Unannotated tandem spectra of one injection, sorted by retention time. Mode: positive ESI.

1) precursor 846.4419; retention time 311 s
Mz = [415.211, 119.085, 432.238, 416.215, 437.194, 433.240, 135.080, 281.139, 417.217, 147.064, 282.139, 434.251, 136.086];
ab = [100.00, 39.82, 36.89, 27.61, 19.34, 15.58, 13.84, 9.41, 4.03, 2.70, 2.38, 2.12, 2.05];

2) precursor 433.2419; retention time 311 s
Mz = [119.084, 135.080, 415.214, 281.139, 120.087, 416.213, 129.054, 136.082, 423.166, 147.063, 282.137, 428.175, 107.085, 405.164];
ab = [100.00, 44.41, 43.58, 19.31, 12.12, 10.58, 7.14, 6.90, 5.93, 5.67, 5.37, 4.50, 3.94, 2.80];

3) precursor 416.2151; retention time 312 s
Mz = [119.085, 135.079, 120.088, 107.084, 91.052, 133.066, 409.159];
ab = [100.00, 13.42, 10.44, 3.31, 2.87, 2.71, 2.43];

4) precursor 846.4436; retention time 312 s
Mz = [415.213, 135.079, 119.084, 432.235, 437.195, 416.226, 281.141, 433.246, 415.167, 764.521, 417.224, 241.184, 129.057, 725.399];
ab = [100.00, 59.18, 55.71, 51.76, 32.01, 30.66, 21.40, 21.40, 12.29, 9.41, 8.50, 6.83, 6.68, 6.37];

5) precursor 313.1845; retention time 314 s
Mz = [313.180, 91.052, 311.214, 158.990, 189.123, 85.099, 145.103, 126.054, 177.020, 311.174, 105.041, 189.094, 295.171, 215.100];
ab = [100.00, 81.59, 60.55, 51.32, 51.32, 48.68, 44.73, 42.11, 42.11, 39.48, 38.16, 38.16, 38.16, 32.89];

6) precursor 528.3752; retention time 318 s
Mz = [185.154, 528.380, 525.264, 511.310, 512.354, 315.197, 145.099, 484.146, 267.182, 511.350, 471.771, 131.075, 335.264, 89.058];
ab = [100.00, 27.42, 12.12, 10.10, 9.09, 8.08, 7.79, 6.35, 5.92, 5.77, 5.48, 5.34, 5.34, 5.19];

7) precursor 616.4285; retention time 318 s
Mz = [185.153, 616.431, 599.400, 253.213, 177.112, 614.372, 133.087, 257.189, 269.209, 391.970, 89.057, 186.161, 614.441, 227.135];
ab = [100.00, 48.97, 20.00, 18.77, 16.74, 16.13, 15.92, 14.28, 14.28, 9.80, 9.59, 9.59, 9.59, 8.98];

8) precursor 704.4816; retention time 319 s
Mz = [185.154, 704.477, 405.163, 133.085, 269.212, 687.460, 270.213, 701.452, 253.207, 186.155, 283.159, 252.932, 585.312, 700.341];
ab = [100.00, 64.60, 30.69, 21.78, 20.79, 20.79, 20.30, 19.56, 15.10, 13.87, 12.87, 12.38, 12.38, 12.13];

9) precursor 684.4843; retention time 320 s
Mz = [323.256, 357.145, 339.253, 649.450, 682.477, 681.459, 133.086, 335.166, 353.180, 321.246, 177.111, 340.263, 269.208, 324.262];
ab = [100.00, 70.46, 61.72, 45.21, 36.69, 32.45, 30.59, 29.52, 28.98, 28.74, 23.40, 21.55, 19.68, 19.68];

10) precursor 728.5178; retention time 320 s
Mz = [728.514, 323.257, 726.500, 321.242, 339.254, 725.333, 726.343, 721.320, 693.473, 309.192, 415.276, 685.294, 324.260, 325.260];
ab = [100.00, 85.40, 83.30, 68.07, 43.16, 38.31, 31.91, 26.44, 26.15, 24.01, 23.10, 22.50, 22.19, 22.19];

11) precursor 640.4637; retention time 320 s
Mz = [323.257, 638.446, 640.457, 581.270, 579.279, 339.253, 605.422, 330.213, 340.255, 324.262, 519.257, 321.243, 560.286, 133.085];
ab = [100.00, 78.54, 76.69, 60.27, 59.81, 54.35, 52.04, 39.27, 35.62, 30.13, 29.21, 26.48, 25.56, 25.12];

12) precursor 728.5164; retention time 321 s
Mz = [323.259, 728.510, 726.507, 133.084, 321.243, 339.254, 725.321, 693.478, 89.061, 340.253, 694.477, 415.283, 113.095, 261.217];
ab = [100.00, 48.88, 40.45, 37.43, 36.16, 31.05, 26.44, 18.79, 15.76, 15.12, 12.10, 10.99, 10.03, 10.03];

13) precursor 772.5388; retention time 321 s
Mz = [323.259, 772.536, 770.528, 89.058, 279.233, 339.252, 133.088, 324.262, 321.241, 770.471, 177.112, 675.474, 340.261, 738.490];
ab = [100.00, 86.77, 78.22, 32.93, 27.34, 26.46, 24.41, 23.23, 21.18, 20.89, 19.12, 18.24, 17.94, 17.36];

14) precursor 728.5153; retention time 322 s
Mz = [728.520, 323.258, 133.087, 726.496, 721.317, 693.475, 279.230, 722.313, 321.249, 324.259, 725.335, 665.316, 694.482, 415.280];
ab = [100.00, 57.57, 42.75, 37.04, 34.01, 30.64, 28.96, 28.61, 27.61, 26.27, 24.24, 23.90, 19.53, 18.18];

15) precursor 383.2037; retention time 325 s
Mz = [383.208, 254.115, 187.147, 323.185, 323.097, 81.069, 323.157, 366.039, 143.083, 239.147, 207.100, 95.083, 381.183, 165.130];
ab = [100.00, 16.35, 15.06, 14.43, 13.46, 11.86, 10.25, 10.25, 9.30, 9.30, 8.97, 8.33, 8.33, 8.01];

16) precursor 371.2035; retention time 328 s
Mz = [371.203, 277.004, 335.248, 181.104, 92.057, 369.224, 331.859, 155.975, 91.056, 213.115, 193.121, 177.115, 260.176, 193.154];
ab = [100.00, 4.17, 4.00, 3.32, 3.23, 3.06, 2.98, 2.89, 2.81, 2.81, 2.72, 2.64, 2.55, 2.47];

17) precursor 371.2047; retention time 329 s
Mz = [371.204, 369.234, 268.269, 81.110, 246.101, 329.204, 137.053, 328.211, 115.048, 153.064, 183.142, 296.020, 121.061, 133.101];
ab = [100.00, 2.09, 2.02, 1.79, 1.75, 1.64, 1.52, 1.29, 1.26, 1.18, 1.14, 1.14, 1.10, 1.10];

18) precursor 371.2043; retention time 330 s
Mz = [371.205, 368.196, 240.128, 228.141, 117.069, 369.077, 105.070, 189.162, 352.256, 251.208, 301.108, 235.191, 258.995, 111.116];
ab = [100.00, 5.83, 5.55, 4.71, 4.44, 4.44, 4.30, 4.30, 4.30, 4.16, 4.16, 4.02, 4.02, 3.88];

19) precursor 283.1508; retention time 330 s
Mz = [283.150, 213.189, 133.064, 265.194, 247.174, 235.239, 270.116, 98.986, 224.199, 131.085, 205.193, 152.056, 177.111, 139.069];
ab = [100.00, 10.34, 9.94, 8.55, 8.35, 6.36, 6.16, 5.96, 5.96, 5.76, 5.57, 5.37, 5.37, 4.77];

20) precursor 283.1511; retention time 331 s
Mz = [283.149, 163.107, 97.099, 125.096, 139.110, 132.034, 142.073, 207.137, 125.960, 203.134, 149.136, 203.064, 263.128, 265.155];
ab = [100.00, 10.91, 9.87, 9.09, 8.05, 7.53, 7.53, 7.53, 7.28, 7.01, 6.49, 6.49, 4.93, 4.68];

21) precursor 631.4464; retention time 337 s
Mz = [199.169, 631.446, 200.173, 613.416, 133.085, 89.059, 614.419];
ab = [100.00, 14.37, 12.35, 10.14, 5.54, 5.19, 3.45];

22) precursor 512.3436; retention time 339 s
Mz = [199.169, 512.343, 200.171, 495.320, 89.059, 87.042];
ab = [100.00, 14.38, 11.10, 5.89, 3.47, 2.13];

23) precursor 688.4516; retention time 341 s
Mz = [199.169, 688.453, 605.425, 606.430, 200.172, 349.179, 175.096, 133.083, 177.114, 671.421, 686.498, 345.229, 89.058, 325.273];
ab = [100.00, 88.82, 30.27, 18.38, 15.14, 10.78, 10.38, 10.06, 9.75, 9.35, 7.84, 6.74, 6.42, 5.55];

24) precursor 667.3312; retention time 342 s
Mz = [667.335, 665.350, 664.357, 587.309, 609.290, 367.224, 227.203, 584.442, 287.197, 607.319, 467.266, 227.178, 664.421, 663.427];
ab = [100.00, 31.32, 30.42, 21.86, 20.95, 19.49, 18.21, 16.39, 15.66, 15.66, 14.39, 12.76, 12.38, 12.02];

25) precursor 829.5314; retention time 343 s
Mz = [737.503, 732.547, 733.552, 133.083, 738.507, 715.520, 734.567, 827.456, 826.344, 827.380, 89.061, 827.503, 826.492, 266.172];
ab = [100.00, 92.63, 43.36, 10.86, 10.78, 10.69, 10.44, 8.47, 7.95, 7.10, 6.93, 6.16, 5.99, 5.73];

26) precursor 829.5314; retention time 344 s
Mz = [737.502, 732.547, 733.550, 738.506, 133.085, 734.552, 257.250, 177.114, 265.164, 178.120, 825.366, 715.522, 213.222, 826.412];
ab = [100.00, 73.05, 36.21, 17.14, 15.08, 9.15, 7.79, 6.45, 6.12, 5.48, 5.22, 5.15, 4.77, 4.38];

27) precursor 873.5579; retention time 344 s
Mz = [776.574, 781.529, 777.575, 782.526, 89.059, 133.085, 177.114, 257.247, 778.583, 161.114, 525.263, 221.140, 353.214, 169.194];
ab = [100.00, 96.24, 35.47, 17.46, 14.82, 14.75, 12.96, 6.77, 6.05, 5.84, 5.20, 4.77, 4.77, 4.63];

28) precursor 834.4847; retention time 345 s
Mz = [737.502, 738.506, 733.546, 739.506, 734.560, 732.542, 735.555, 89.059, 133.101, 133.083, 177.110, 227.202, 817.444, 737.219];
ab = [100.00, 54.00, 10.58, 10.34, 4.59, 3.79, 3.79, 3.75, 3.47, 3.35, 3.27, 2.95, 2.87, 2.84];

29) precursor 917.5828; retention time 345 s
Mz = [825.561, 820.600, 826.558, 821.608, 177.113, 133.087, 257.247, 822.613, 820.499, 803.562, 789.989, 89.057, 221.142, 900.528];
ab = [100.00, 93.90, 39.23, 36.77, 19.84, 10.85, 10.85, 8.11, 7.85, 7.50, 7.14, 6.17, 5.73, 5.03];

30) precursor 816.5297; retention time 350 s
Mz = [171.137, 816.529, 215.127, 737.506, 732.540, 303.180, 89.058, 172.143, 733.547, 133.086, 813.390, 197.117, 281.243, 155.100];
ab = [100.00, 90.48, 53.61, 31.59, 20.14, 18.84, 17.41, 16.33, 14.18, 14.06, 11.08, 9.18, 8.58, 7.27];

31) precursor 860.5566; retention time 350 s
Mz = [171.137, 860.562, 215.129, 781.529, 89.059, 776.578, 303.199, 777.581, 133.089, 857.534, 197.119, 241.143, 172.142, 857.496];
ab = [100.00, 64.70, 57.96, 52.15, 30.32, 17.30, 15.71, 14.86, 10.35, 9.86, 9.14, 9.14, 8.53, 7.67];

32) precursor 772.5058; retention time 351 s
Mz = [171.137, 772.510, 215.126, 693.478, 117.092, 89.059, 133.085, 281.245, 175.135, 688.523, 297.240, 694.488, 689.529, 216.130];
ab = [100.00, 77.78, 64.84, 31.91, 19.25, 15.91, 15.08, 14.79, 12.65, 12.56, 12.46, 12.37, 10.51, 9.49];

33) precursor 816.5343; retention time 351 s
Mz = [171.137, 816.533, 215.126, 737.502, 297.241, 133.085, 732.549, 259.155, 281.248, 298.248, 738.501, 243.152, 733.529, 813.042];
ab = [100.00, 88.38, 61.43, 51.95, 39.70, 26.42, 17.44, 15.04, 14.16, 11.38, 11.38, 9.10, 8.47, 8.47];

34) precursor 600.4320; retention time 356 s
Mz = [213.185, 600.431, 133.086, 214.188, 583.409, 517.371, 89.058, 553.876, 177.111, 551.402, 518.378, 545.360, 585.410, 297.243];
ab = [100.00, 39.87, 26.03, 16.75, 14.14, 11.36, 11.24, 11.24, 9.97, 9.74, 8.69, 7.53, 6.60, 6.55];

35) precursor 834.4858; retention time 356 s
Mz = [737.503, 738.507, 739.510, 733.551, 734.549, 719.494, 133.087, 89.058, 732.538];
ab = [100.00, 35.74, 9.79, 5.72, 3.17, 2.53, 2.47, 2.36, 2.28];

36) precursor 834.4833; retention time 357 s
Mz = [737.503, 738.507, 739.507, 733.556, 759.552, 732.547, 734.553];
ab = [100.00, 38.09, 11.18, 7.63, 2.66, 2.24, 2.15];

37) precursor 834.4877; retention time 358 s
Mz = [737.504, 738.506, 739.515, 733.551, 734.556, 759.547, 133.085, 177.111];
ab = [100.00, 39.89, 10.13, 6.61, 3.71, 3.44, 2.60, 2.06];

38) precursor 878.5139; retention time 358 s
Mz = [781.530, 782.533, 783.541, 777.578, 133.084, 778.582, 861.486, 803.567, 776.584];
ab = [100.00, 44.90, 8.95, 6.95, 3.86, 3.28, 3.15, 2.25, 2.10];

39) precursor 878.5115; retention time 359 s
Mz = [781.530, 782.533, 777.578, 783.540, 133.084, 861.507, 778.567, 89.058, 803.566];
ab = [100.00, 42.04, 8.86, 8.24, 4.29, 3.42, 2.93, 2.43, 2.24];

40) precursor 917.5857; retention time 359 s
Mz = [825.556, 820.602, 821.603, 826.559, 133.083, 822.612, 803.564, 177.113, 89.058, 257.246, 213.225, 265.166, 820.497, 169.192];
ab = [100.00, 85.74, 43.85, 25.56, 12.41, 10.38, 10.16, 7.16, 5.51, 4.87, 3.82, 3.82, 3.22, 3.19];

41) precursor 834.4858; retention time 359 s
Mz = [737.504, 738.507, 739.515, 733.550, 279.211, 719.493, 734.554, 133.088, 339.233, 89.058, 117.067, 732.532, 237.163];
ab = [100.00, 42.75, 10.66, 5.55, 3.12, 3.07, 3.01, 2.70, 2.70, 2.68, 2.50, 2.15, 2.01];

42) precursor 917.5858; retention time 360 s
Mz = [820.602, 825.558, 821.602, 577.131, 826.565, 133.085, 822.599, 578.136, 803.566, 301.275, 89.061, 177.113, 229.145, 161.117];
ab = [100.00, 95.02, 43.36, 25.02, 19.53, 10.02, 9.11, 6.59, 6.24, 6.07, 6.02, 5.50, 5.33, 4.53];

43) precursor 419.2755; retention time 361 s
Mz = [419.278, 295.015, 359.256, 237.169, 121.102, 189.131, 135.009, 263.167, 178.160, 398.307, 401.162, 227.206, 232.986, 240.105];
ab = [100.00, 6.04, 5.80, 4.68, 4.56, 4.56, 4.44, 4.44, 4.07, 3.95, 3.95, 3.82, 3.70, 3.58];

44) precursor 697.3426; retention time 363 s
Mz = [697.346, 695.365, 637.314, 457.256, 635.335, 89.058, 133.087, 577.302, 638.313, 517.281, 639.327, 171.139, 229.145, 185.130];
ab = [100.00, 76.03, 30.47, 21.90, 20.45, 19.53, 15.77, 14.09, 11.10, 10.57, 8.96, 7.12, 6.89, 6.74];

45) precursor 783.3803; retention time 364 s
Mz = [781.394, 783.378, 779.521, 721.387, 133.085, 781.516, 171.140, 603.310, 177.114, 541.311, 723.354, 722.400, 171.113, 661.352];
ab = [100.00, 92.48, 30.03, 22.84, 22.68, 22.36, 20.29, 17.74, 17.41, 15.33, 14.54, 12.30, 11.82, 11.82];

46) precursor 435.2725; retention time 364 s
Mz = [347.182, 435.272, 195.063, 306.183, 266.151, 317.245, 433.259, 417.273, 177.165, 330.721, 119.087, 418.275, 182.053, 122.032];
ab = [100.00, 91.16, 29.96, 19.71, 18.91, 13.94, 12.50, 12.02, 11.38, 9.61, 9.45, 9.30, 8.65, 7.86];

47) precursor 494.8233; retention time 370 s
Mz = [227.200, 228.203, 133.085, 89.059, 177.112, 486.311, 183.174, 494.823, 221.139, 188.102, 486.812];
ab = [100.00, 13.70, 11.02, 10.28, 7.04, 4.33, 4.04, 3.81, 3.31, 2.64, 2.63];

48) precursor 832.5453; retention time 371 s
Mz = [227.200, 832.547, 133.085, 228.204, 89.059, 177.110, 247.205, 817.552, 291.229, 824.033, 87.044, 134.090];
ab = [100.00, 28.03, 16.24, 14.92, 14.69, 7.54, 5.63, 4.86, 3.31, 3.07, 2.65, 2.30];

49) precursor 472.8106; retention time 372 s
Mz = [227.200, 228.204, 89.059, 133.085, 177.112, 183.173, 221.138];
ab = [100.00, 13.00, 11.44, 11.30, 8.54, 5.49, 2.19];

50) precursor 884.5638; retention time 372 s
Mz = [884.565, 227.200, 880.610, 228.204, 881.617, 229.205, 881.530, 683.382, 133.085, 89.059, 882.031, 882.540];
ab = [100.00, 11.19, 8.95, 6.97, 3.87, 2.42, 2.24, 2.22, 2.13, 2.11, 1.81, 1.17];

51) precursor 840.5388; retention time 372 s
Mz = [840.539, 227.201, 836.584, 228.204, 837.590, 229.207, 639.354, 837.500, 133.086, 838.005, 89.059];
ab = [100.00, 9.99, 8.86, 5.39, 3.27, 2.28, 2.21, 1.95, 1.54, 1.30, 1.29];

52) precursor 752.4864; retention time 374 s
Mz = [752.487, 227.201, 228.204, 749.532, 748.532, 551.305, 229.207, 133.085];
ab = [100.00, 5.34, 3.71, 2.39, 2.27, 2.18, 1.92, 1.78];

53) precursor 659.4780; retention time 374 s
Mz = [227.200, 659.478, 641.448, 228.204, 133.085, 642.450, 89.059, 177.112];
ab = [100.00, 26.44, 15.12, 14.45, 6.79, 5.84, 5.39, 3.16];

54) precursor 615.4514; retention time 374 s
Mz = [227.200, 228.204, 615.451, 597.422, 133.086, 598.424, 89.059, 177.112];
ab = [100.00, 15.16, 15.01, 13.01, 5.33, 4.81, 4.15, 2.47];

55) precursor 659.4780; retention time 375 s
Mz = [227.201, 659.477, 641.448, 228.204, 133.085, 642.451, 89.059, 177.112];
ab = [100.00, 23.91, 14.44, 14.16, 5.67, 5.21, 5.13, 2.81];

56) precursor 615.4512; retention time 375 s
Mz = [227.200, 615.451, 228.204, 597.422, 89.059, 598.425, 133.085, 177.112];
ab = [100.00, 15.38, 14.79, 13.94, 4.85, 4.78, 4.71, 2.18];

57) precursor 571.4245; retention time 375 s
Mz = [227.201, 553.395, 228.204, 571.425, 554.399, 133.085, 89.059];
ab = [100.00, 15.71, 14.92, 10.53, 5.13, 4.38, 3.51];

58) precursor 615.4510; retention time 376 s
Mz = [227.200, 615.451, 597.421, 228.204, 598.425, 133.085, 89.059, 177.111];
ab = [100.00, 18.88, 17.40, 15.10, 5.91, 5.29, 4.20, 2.50];

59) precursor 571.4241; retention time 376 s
Mz = [227.200, 553.395, 228.204, 571.424, 554.399, 133.085, 89.059, 177.112];
ab = [100.00, 16.05, 14.71, 10.77, 5.42, 3.60, 3.29, 2.11];

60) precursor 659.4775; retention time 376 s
Mz = [227.201, 659.477, 228.204, 641.449, 133.086, 89.059, 642.451, 177.112];
ab = [100.00, 15.58, 15.43, 8.96, 5.79, 4.62, 3.06, 2.23];

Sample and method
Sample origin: Homo sapiens
Instrument: maXis impact HD
Study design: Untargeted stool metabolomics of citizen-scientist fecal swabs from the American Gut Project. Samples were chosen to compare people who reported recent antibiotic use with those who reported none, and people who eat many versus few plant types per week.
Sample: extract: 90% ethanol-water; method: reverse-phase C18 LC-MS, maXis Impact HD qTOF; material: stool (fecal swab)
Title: American Gut Phase 1 - Metabolomics
Tags: human, stool, fecal, metabolome
Repository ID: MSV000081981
